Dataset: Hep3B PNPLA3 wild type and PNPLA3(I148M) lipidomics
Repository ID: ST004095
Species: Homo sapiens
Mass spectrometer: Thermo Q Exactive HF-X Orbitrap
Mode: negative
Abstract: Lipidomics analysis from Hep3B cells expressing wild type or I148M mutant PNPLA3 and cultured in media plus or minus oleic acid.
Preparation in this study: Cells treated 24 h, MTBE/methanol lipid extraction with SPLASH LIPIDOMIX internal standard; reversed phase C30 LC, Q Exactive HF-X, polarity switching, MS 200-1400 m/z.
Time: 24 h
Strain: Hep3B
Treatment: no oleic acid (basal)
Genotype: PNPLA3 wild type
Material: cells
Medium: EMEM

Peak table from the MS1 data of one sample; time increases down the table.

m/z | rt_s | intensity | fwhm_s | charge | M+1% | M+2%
410.9514 | 1227 | 5.9e4 | 21 | - | - | -
668.6266 | 1227 | 5.6e4 | 14 | - | - | -
418.9588 | 1227 | 4.8e4 | 15 | - | - | -
248.8884 | 1228 | 1.8e5 | 18 | - | - | -
468.8966 | 1228 | 1.2e5 | 21 | - | - | -
249.0279 | 1228 | 8.6e4 | 5 | - | - | -
280.8984 | 1228 | 6.8e4 | 21 | - | - | -
401.9255 | 1228 | 5.9e4 | 21 | - | - | -
472.9171 | 1228 | 3.9e4 | 20 | - | - | -
233.9896 | 1228 | 3.6e4 | 26 | - | - | -
394.8921 | 1228 | 3.5e4 | 34 | - | - | -
536.8839 | 1229 | 1.5e5 | 22 | - | - | -
214.4422 | 1229 | 8.0e4 | 5 | - | - | -
376.9038 | 1229 | 4.2e4 | 20 | - | - | -
640.9121 | 1229 | 4.1e4 | 17 | - | - | -
271.2281 | 1229 | 3.9e4 | 47 | - | - | -
683.6556 | 1229 | 3.8e4 | 30 | - | - | -
322.8932 | 1229 | 3.7e4 | 18 | - | - | -
249.0353 | 1229 | 1.8e5 | 10 | - | - | -
306.9190 | 1229 | 1.6e5 | 23 | - | - | -
514.8931 | 1229 | 1.4e5 | 22 | - | - | -
332.9219 | 1229 | 1.1e5 | 35 | - | - | -
457.3884 | 1229 | 8.0e4 | 25 | - | - | -
352.9880 | 1229 | 4.3e4 | 20 | - | - | -
567.5366 | 1229 | 3.9e4 | 15 | - | - | -
250.1159 | 1229 | 3.5e4 | 7 | - | - | -
446.9058 | 1230 | 2.0e5 | 23 | - | - | -
238.9316 | 1230 | 1.7e5 | 24 | - | - | -
402.9847 | 1230 | 1.6e5 | 23 | - | - | -
374.9066 | 1230 | 1.6e5 | 20 | - | - | -
430.0691 | 1230 | 9.0e4 | 20 | - | - | -
430.9284 | 1230 | 6.3e4 | 25 | - | - | -
688.9574 | 1230 | 5.1e4 | 17 | - | - | -
532.9431 | 1230 | 5.1e4 | 18 | - | - | -
396.9675 | 1230 | 4.6e4 | 19 | - | - | -
420.9055 | 1230 | 4.3e4 | 23 | - | - | -
318.9517 | 1230 | 4.1e4 | 20 | - | - | -
530.8678 | 1230 | 3.5e4 | 20 | - | - | -
555.4985 | 1231 | 3.4e5 | 26 | - | - | -
611.5618 | 1231 | 1.9e5 | 25 | 1 | 47 | 17
639.5932 | 1231 | 1.4e5 | 24 | 1 | 50 | -
538.9598 | 1231 | 1.0e5 | 21 | - | - | -
541.4834 | 1231 | 1.0e5 | 26 | - | - | -
248.9797 | 1231 | 9.0e4 | 10 | - | - | -
436.9495 | 1231 | 8.8e4 | 21 | - | - | -
333.9382 | 1231 | 7.9e4 | 22 | 1 | 32 | -
248.9843 | 1231 | 7.2e4 | 15 | - | - | -
471.4041 | 1231 | 7.0e4 | 21 | - | - | -
248.9318 | 1231 | 5.9e4 | 4 | - | - | -
297.0591 | 1231 | 4.8e4 | 15 | - | - | -
498.9163 | 1231 | 4.4e4 | 20 | - | - | -
651.6300 | 1231 | 4.2e4 | 11 | - | - | -
240.9285 | 1231 | 4.1e4 | 26 | - | - | -
486.4231 | 1231 | 4.1e4 | 20 | - | - | -
637.5903 | 1231 | 3.7e4 | 21 | - | - | -
504.9365 | 1232 | 2.9e5 | 21 | - | - | -
274.9766 | 1232 | 2.0e5 | 21 | - | - | -
540.9052 | 1232 | 4.2e4 | 18 | - | - | -
390.8809 | 1232 | 3.6e4 | 16 | - | - | -
444.0575 | 1232 | 3.5e4 | 8 | - | - | -
444.8912 | 1232 | 3.5e4 | 18 | - | - | -
695.6552 | 1233 | 7.0e4 | 27 | 1 | 62 | -
566.9019 | 1233 | 4.9e4 | 18 | - | - | -
650.8680 | 1233 | 4.3e4 | 17 | - | - | -
297.2435 | 1233 | 3.7e4 | 6 | - | - | -
578.8694 | 1234 | 5.4e4 | 7 | - | - | -
714.6238 | 1234 | 4.1e4 | 12 | - | - | -
610.5617 | 1234 | 4.1e4 | 22 | - | - | -
646.8569 | 1234 | 3.8e4 | 6 | - | - | -
735.5817 | 1235 | 1.5e5 | 20 | 1 | 58 | -
797.6026 | 1235 | 1.1e5 | 8 | 1 | 59 | -
813.5981 | 1236 | 2.0e5 | 9 | 1 | 52 | 12
442.8941 | 1236 | 1.1e5 | 21 | - | - | -
859.5879 | 1236 | 8.2e4 | 7 | 1 | 79 | -
315.2539 | 1236 | 3.8e4 | 147 | - | - | -
762.6016 | 1236 | 7.1e4 | 19 | 1 | 52 | -
510.8812 | 1236 | 7.1e4 | 19 | - | - | -
793.6295 | 1236 | 6.2e4 | 19 | 1 | 71 | -
312.8880 | 1236 | 3.7e4 | 16 | - | - | -
839.6189 | 1236 | 3.5e4 | 5 | - | - | -
588.8977 | 1237 | 1.4e5 | 21 | - | - | -
469.9132 | 1237 | 6.7e4 | 8 | - | - | -
737.5807 | 1237 | 6.3e4 | 17 | 1 | 41 | -
674.9344 | 1237 | 4.0e4 | 17 | - | - | -
930.8488 | 1237 | 3.8e4 | 8 | 1 | 88 | -
571.4763 | 1237 | 3.7e4 | 16 | - | - | -
958.8813 | 1238 | 1.3e5 | 5 | 1 | 81 | -
932.8648 | 1238 | 8.0e4 | 5 | 1 | 70 | -
572.9245 | 1238 | 4.8e4 | 10 | - | - | -
369.9648 | 1238 | 4.5e4 | 22 | - | - | -
458.8675 | 1238 | 3.5e4 | 17 | - | - | -
334.9973 | 1239 | 1.7e5 | 34 | - | - | -
300.9022 | 1239 | 5.6e4 | 4 | - | - | -
506.9818 | 1239 | 4.9e4 | 54 | - | - | -
328.9804 | 1239 | 4.5e4 | 28 | - | - | -
294.9820 | 1239 | 4.3e4 | 17 | - | - | -
260.9161 | 1239 | 4.3e4 | 21 | - | - | -
248.9361 | 1240 | 6.9e4 | 10 | - | - | -
227.9666 | 1240 | 3.8e4 | 11 | - | - | -
953.7825 | 1242 | 7.5e4 | 4 | 1 | 76 | -
